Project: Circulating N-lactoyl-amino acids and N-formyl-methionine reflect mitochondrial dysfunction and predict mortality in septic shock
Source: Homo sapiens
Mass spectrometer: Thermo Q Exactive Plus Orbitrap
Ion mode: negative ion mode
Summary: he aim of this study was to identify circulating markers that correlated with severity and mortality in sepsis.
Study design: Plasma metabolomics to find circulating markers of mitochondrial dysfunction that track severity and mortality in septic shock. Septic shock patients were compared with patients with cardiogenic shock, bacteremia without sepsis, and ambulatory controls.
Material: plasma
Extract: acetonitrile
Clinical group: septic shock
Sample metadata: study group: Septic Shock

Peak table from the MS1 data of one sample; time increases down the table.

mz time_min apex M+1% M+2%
245.971 4.90 6.8e4 - -
493.962 4.90 6.6e4 - -
110.036 4.90 5.6e4 - -
343.995 4.90 5.6e4 - -
601.040 4.90 5.5e4 - -
365.089 4.90 5.3e4 - -
122.036 4.90 3.5e4 - -
125.035 4.90 3.2e4 - -
281.067 4.92 7.4e5 - -
275.032 4.92 4.6e5 - -
418.000 4.92 4.1e5 - -
326.109 4.92 3.6e5 11 -
286.978 4.92 3.0e5 - -
273.000 4.92 2.8e5 - -
210.038 4.92 2.3e5 - -
285.095 4.92 1.9e5 - -
310.114 4.92 1.8e5 - -
150.017 4.92 1.8e5 - -
349.125 4.92 1.5e5 - -
164.000 4.92 1.4e5 - -
345.097 4.92 1.3e5 - -
422.029 4.92 1.3e5 - -
174.077 4.92 1.2e5 - -
353.007 4.92 9.7e4 - -
279.060 4.92 9.5e4 - -
310.104 4.92 8.5e4 - -
100.004 4.92 7.9e4 - -
369.121 4.92 7.8e4 - -
293.043 4.92 5.6e4 - -
136.991 4.92 5.3e4 - -
364.093 4.92 4.7e4 - -
201.026 4.92 4.3e4 - -
97.041 4.93 2.8e5 - -
338.109 4.93 2.3e5 - -
223.097 4.93 2.0e5 - -
181.966 4.93 1.6e5 - -
357.110 4.93 1.2e5 - -
900.861 4.93 1.2e5 - -
302.000 4.93 1.0e5 - -
192.029 4.93 8.9e4 - -
208.985 4.93 7.6e4 - -
183.963 4.93 6.6e4 - -
327.063 4.93 6.4e4 - -
246.003 4.93 5.4e4 - -
253.072 4.93 5.2e4 - -
185.994 4.93 4.7e4 - -
356.120 4.93 4.0e4 - -
255.087 4.93 3.4e4 - -
399.130 4.95 2.1e5 - -
298.160 4.95 2.1e5 - -
102.020 4.95 1.8e5 - -
292.140 4.95 1.6e5 - -
179.108 4.95 1.5e5 - -
334.081 4.95 1.4e5 - -
336.150 4.95 6.4e4 - -
293.069 4.97 3.4e5 - -
91.030 4.97 3.2e5 - -
158.119 4.97 1.5e5 - -
181.009 4.97 1.4e5 - -
292.072 4.97 1.0e5 - -
169.062 4.97 6.6e4 - -
142.997 4.97 6.5e4 - -
287.161 4.99 1.5e5 - -
247.093 4.99 9.5e4 - -
165.023 4.99 7.5e4 - -
132.020 4.99 6.2e4 - -
261.028 5.01 6.9e5 - -
128.072 5.01 5.0e5 - -
206.010 5.01 4.9e5 - -
160.061 5.01 4.5e5 - -
193.017 5.01 3.3e5 - -
245.043 5.01 3.2e5 - -
213.113 5.01 3.0e5 - -
116.972 5.01 2.2e5 - -
247.040 5.01 1.2e5 - -
286.017 5.01 6.4e4 - -
442.193 5.01 5.2e4 - -
180.033 5.03 9.0e5 - -
285.083 5.03 8.2e5 12 -
142.051 5.03 4.7e5 - -
278.062 5.03 4.2e5 - -
360.097 5.03 3.2e5 - -
366.117 5.03 2.6e5 - -
332.129 5.03 2.4e5 - -
115.053 5.03 2.0e5 - -
158.046 5.03 1.4e5 - -
309.088 5.03 1.2e5 - -
209.067 5.03 9.8e4 - -
363.124 5.03 6.7e4 - -
299.136 5.05 9.3e5 - -
111.020 5.05 9.2e5 - -
248.072 5.05 9.0e5 - -
242.052 5.05 7.6e5 - -
309.102 5.05 4.9e5 - -
125.007 5.05 4.1e5 - -
73.020 5.05 3.3e5 - -
332.166 5.05 3.2e5 - -
313.115 5.05 3.2e5 - -
326.146 5.05 3.1e5 - -
125.004 5.05 3.1e5 - -
305.023 5.05 2.7e5 - -
173.093 5.05 2.4e5 - -
231.099 5.05 2.3e5 - -
203.067 5.05 2.1e5 - -
296.135 5.05 2.0e5 - -
219.046 5.05 1.9e5 - -
241.108 5.05 1.9e5 - -
335.649 5.05 1.6e5 - -
243.124 5.05 1.4e5 - -
220.029 5.05 1.2e5 - -
263.012 5.05 1.2e5 - -
324.093 5.05 8.7e4 - -
290.099 5.05 8.1e4 - -
247.068 5.05 7.7e4 - -
132.066 5.07 7.3e5 - -
275.108 5.07 5.7e5 - -
129.019 5.07 5.2e5 - -
185.067 5.07 4.9e5 - -
185.057 5.07 3.2e5 - -
302.155 5.07 2.7e5 - -
217.048 5.07 2.7e5 - -
225.054 5.07 2.3e5 - -
92.031 5.07 2.1e5 - -
270.092 5.07 1.9e5 - -
84.009 5.07 1.8e5 - -
133.014 5.07 1.6e5 - -
412.210 5.07 1.6e5 - -
293.176 5.07 1.6e5 - -
88.040 5.07 1.5e5 - -
96.009 5.07 1.5e5 - -
356.157 5.07 1.0e5 - -
108.029 5.07 1.0e5 - -
353.120 5.07 7.3e4 - -
201.113 5.09 7.9e5 - -
115.040 5.09 5.0e5 - -
153.092 5.09 2.8e5 - -
259.013 5.09 2.8e5 - -
128.005 5.09 2.5e5 - -
493.731 5.09 2.1e5 - -
195.051 5.09 1.9e5 - -
111.009 5.09 1.7e5 - -
775.846 5.09 1.7e5 - -
246.981 5.09 1.6e5 - -
178.976 5.09 1.5e5 - -
283.103 5.09 1.0e5 - -
217.019 5.09 8.4e4 - -
160.025 5.09 8.3e4 - -
179.029 5.09 8.0e4 - -
112.999 5.09 6.7e4 - -
394.135 5.11 4.8e5 - -
147.030 5.11 4.6e5 - -
133.051 5.11 3.9e5 - -
543.281 5.11 3.8e5 - -
318.113 5.11 3.5e5 - -
213.985 5.11 3.4e5 - -
325.125 5.11 2.3e5 - -
113.020 5.11 2.0e5 - -
191.056 5.11 1.9e5 - -
88.004 5.11 1.8e5 - -
484.128 5.11 1.7e5 - -
103.029 5.11 1.7e5 - -
184.098 5.11 1.6e5 - -
151.059 5.11 1.4e5 - -
178.054 5.11 1.0e5 - -
126.028 5.11 9.5e4 - -
213.124 5.11 8.9e4 - -
107.045 5.11 6.3e4 - -
404.707 5.13 8.7e5 34 -
401.697 5.13 7.8e5 51 -
145.062 5.13 5.4e5 - -
237.091 5.13 4.7e5 - -
494.739 5.13 3.8e5 56 -
331.145 5.13 3.2e5 - -
497.749 5.13 3.2e5 - -
312.094 5.13 2.8e5 - -
327.100 5.13 2.6e5 - -
118.037 5.13 2.1e5 - -
200.986 5.13 1.5e5 - -
185.090 5.13 1.4e5 - -
179.070 5.13 1.2e5 - -
225.027 5.13 1.2e5 - -
348.143 5.15 8.2e5 16 -
88.041 5.15 8.0e5 - -
342.123 5.15 7.0e5 32 -
143.024 5.15 6.6e5 - -
156.027 5.15 4.6e5 - -
135.023 5.15 4.2e5 - -
162.059 5.15 2.6e5 - -
624.339 5.15 2.2e5 - -
491.729 5.15 2.1e5 - -
201.038 5.15 2.0e5 - -
325.135 5.15 1.8e5 - -
205.051 5.15 1.5e5 - -
167.058 5.15 1.5e5 - -
289.124 5.15 8.6e4 - -
283.053 5.15 8.4e4 - -
249.069 5.15 8.1e4 - -
163.061 5.17 9.2e5 - -
117.019 5.17 8.1e5 - -
76.040 5.17 7.2e5 - -
269.088 5.17 6.5e5 - -
370.156 5.17 6.4e5 - -
171.066 5.17 6.0e5 - -
139.051 5.17 5.4e5 - -
97.030 5.17 5.1e5 - -
77.016 5.17 4.8e5 - -
225.061 5.17 4.7e5 - -
278.118 5.17 4.0e5 - -
267.079 5.17 3.7e5 - -
127.001 5.17 3.4e5 - -
227.079 5.17 3.2e5 - -
159.077 5.17 3.0e5 - -
215.044 5.17 2.8e5 - -
219.064 5.17 2.8e5 - -
202.120 5.17 2.4e5 - -
107.035 5.17 2.2e5 - -
114.992 5.17 2.2e5 - -
413.116 5.17 1.8e5 - -
183.060 5.17 1.8e5 - -
401.075 5.17 1.7e5 - -
121.033 5.17 1.7e5 - -
238.030 5.17 1.2e5 - -
156.066 5.17 1.2e5 - -
158.034 5.17 1.0e5 - -
113.993 5.17 8.7e4 - -
110.025 5.17 8.2e4 - -
73.030 5.19 9.1e5 - -
453.177 5.19 8.9e5 - -
565.301 5.19 8.1e5 33 -
567.317 5.19 7.2e5 - -
412.039 5.19 7.2e5 - -
102.046 5.19 6.0e5 - -
99.009 5.19 6.0e5 - -
364.136 5.19 6.0e5 - -
153.017 5.19 5.4e5 - -
231.082 5.19 5.3e5 - -
431.161 5.19 5.3e5 - -
316.116 5.19 4.8e5 - -
120.057 5.19 4.7e5 - -
400.689 5.19 4.5e5 44 -
318.655 5.19 4.1e5 - -
411.697 5.19 4.1e5 - -
559.209 5.19 4.1e5 - -
403.700 5.19 4.0e5 43 -
94.039 5.19 3.7e5 - -
243.124 5.19 3.6e5 - -
378.140 5.19 3.6e5 - -
272.098 5.19 3.5e5 - -
408.687 5.19 3.5e5 - -
99.045 5.19 3.4e5 - -
117.033 5.19 3.4e5 - -
112.017 5.19 3.3e5 - -
169.070 5.19 3.2e5 - -
261.059 5.19 3.1e5 - -
110.045 5.19 3.0e5 - -
91.029 5.19 2.8e5 - -
120.045 5.19 2.8e5 - -
377.146 5.19 2.7e5 - -
223.058 5.19 2.5e5 - -
221.062 5.19 2.5e5 - -
81.035 5.19 2.4e5 - -
153.059 5.19 2.3e5 - -
86.052 5.19 2.3e5 - -
125.053 5.19 2.3e5 - -
152.056 5.19 2.1e5 - -
107.042 5.19 2.1e5 - -
309.132 5.19 2.0e5 - -
482.724 5.19 1.9e5 - -
186.077 5.19 1.8e5 - -
162.041 5.19 1.8e5 - -
381.150 5.19 1.7e5 - -
271.067 5.19 1.6e5 - -
76.028 5.19 1.5e5 - -
99.028 5.19 1.4e5 - -
303.112 5.19 1.4e5 - -
373.164 5.19 1.3e5 - -
175.025 5.19 1.3e5 - -
207.051 5.19 1.2e5 - -
320.110 5.19 1.2e5 - -
210.071 5.19 1.1e5 - -
171.027 5.19 1.1e5 - -
547.169 5.19 1.1e5 - -
117.019 5.21 7.3e5 - -
310.658 5.21 5.9e5 30 -
288.139 5.21 4.8e5 - -
425.141 5.21 3.9e5 - -
553.189 5.21 3.7e5 - -
282.084 5.21 3.0e5 - -
407.096 5.21 2.7e5 - -
640.334 5.21 2.0e5 - -
277.087 5.21 1.9e5 - -
329.109 5.21 1.6e5 - -
558.210 5.21 1.5e5 - -
204.051 5.21 1.3e5 - -
152.047 5.21 1.1e5 - -
157.036 5.21 1.0e5 - -
389.085 5.21 9.7e4 - -
226.083 5.21 9.3e4 - -
127.051 5.21 9.1e4 - -
159.030 5.21 8.8e4 - -
112.040 5.21 8.6e4 - -
174.037 5.21 8.4e4 - -
378.151 5.23 8.6e5 - -
215.067 5.23 5.5e5 - -
259.076 5.23 5.4e5 - -
253.056 5.23 4.6e5 - -
282.119 5.23 3.7e5 - -
130.051 5.23 2.8e5 - -
321.080 5.23 2.0e5 - -
565.229 5.23 1.6e5 - -
552.192 5.23 1.5e5 - -
178.072 5.23 1.1e5 - -
134.978 5.25 1.8e5 - -
109.041 5.25 1.5e5 - -
176.056 5.25 1.1e5 - -
192.088 5.25 9.2e4 - -
267.110 5.26 6.7e5 - -
271.006 5.26 5.8e5 - -
275.054 5.26 3.2e5 - -
124.014 5.26 3.0e5 - -
125.036 5.26 2.3e5 - -
168.981 5.26 1.9e5 - -
277.051 5.26 1.3e5 - -
217.108 5.26 1.3e5 - -
158.082 5.26 1.3e5 - -
264.035 5.26 9.7e4 - -
127.015 5.26 5.3e4 - -
199.969 5.28 7.8e5 - -
284.145 5.28 7.5e5 - -
278.070 5.28 5.7e5 - -
278.124 5.28 5.4e5 - -
353.105 5.28 5.0e5 - -
245.043 5.28 3.6e5 - -
329.088 5.28 3.4e5 - -
285.002 5.28 3.1e5 - -
172.025 5.28 3.0e5 - -
117.929 5.28 2.3e5 - -
112.999 5.28 1.8e5 - -
356.049 5.28 1.5e5 - -
184.036 5.28 1.1e5 - -
140.029 5.28 1.0e5 - -
106.041 5.28 8.6e4 - -
179.135 5.28 8.4e4 - -
346.079 5.28 8.0e4 - -
82.954 5.28 7.4e4 - -
100.004 5.28 7.2e4 - -
251.003 5.28 5.7e4 - -
156.005 5.28 4.3e4 - -
547.041 5.30 8.6e5 - -
266.946 5.30 7.8e5 - -
187.098 5.30 5.1e5 - -
200.986 5.30 4.3e5 - -
737.052 5.30 4.0e5 - -
372.042 5.30 2.6e5 - -
278.981 5.30 2.1e5 - -
400.039 5.30 1.7e5 - -
134.895 5.30 1.7e5 - -
181.000 5.30 1.5e5 - -
283.030 5.30 1.5e5 - -
209.030 5.30 1.4e5 - -
174.041 5.30 1.1e5 - -
92.025 5.30 9.9e4 - -
343.995 5.30 9.8e4 - -
81.009 5.30 9.7e4 - -
114.934 5.30 8.5e4 - -
193.035 5.30 8.4e4 - -
96.970 5.30 8.3e4 - -
97.005 5.30 8.1e4 - -
92.975 5.30 6.4e4 - -
84.029 5.30 5.0e4 - -
144.030 5.32 5.7e5 - -
189.003 5.32 5.2e5 - -
386.060 5.32 2.7e5 - -
211.028 5.32 2.2e5 - -
132.020 5.32 6.4e4 - -
82.030 5.32 4.8e4 - -
321.113 5.34 8.1e5 - -
373.005 5.34 8.1e5 - -
315.093 5.34 7.0e5 - -
264.998 5.34 2.8e5 - -
171.041 5.34 1.7e5 - -
415.184 5.34 1.2e5 - -
123.056 5.34 4.9e4 - -
116.025 5.34 3.3e4 - -
379.145 5.36 9.3e5 - -
105.019 5.36 7.6e5 - -
365.139 5.36 3.0e5 - -
88.041 5.36 2.7e5 - -
160.061 5.36 2.0e5 - -
157.062 5.36 2.0e5 - -
400.931 5.36 7.9e4 - -
220.887 5.36 6.1e4 - -
142.975 5.39 7.3e5 - -
84.009 5.39 2.0e5 - -
236.861 5.39 1.8e5 - -
95.986 5.39 7.0e4 - -
137.024 5.39 6.3e4 - -
119.017 5.41 8.4e5 - -
247.022 5.41 1.6e5 - -
146.082 5.41 1.3e5 - -
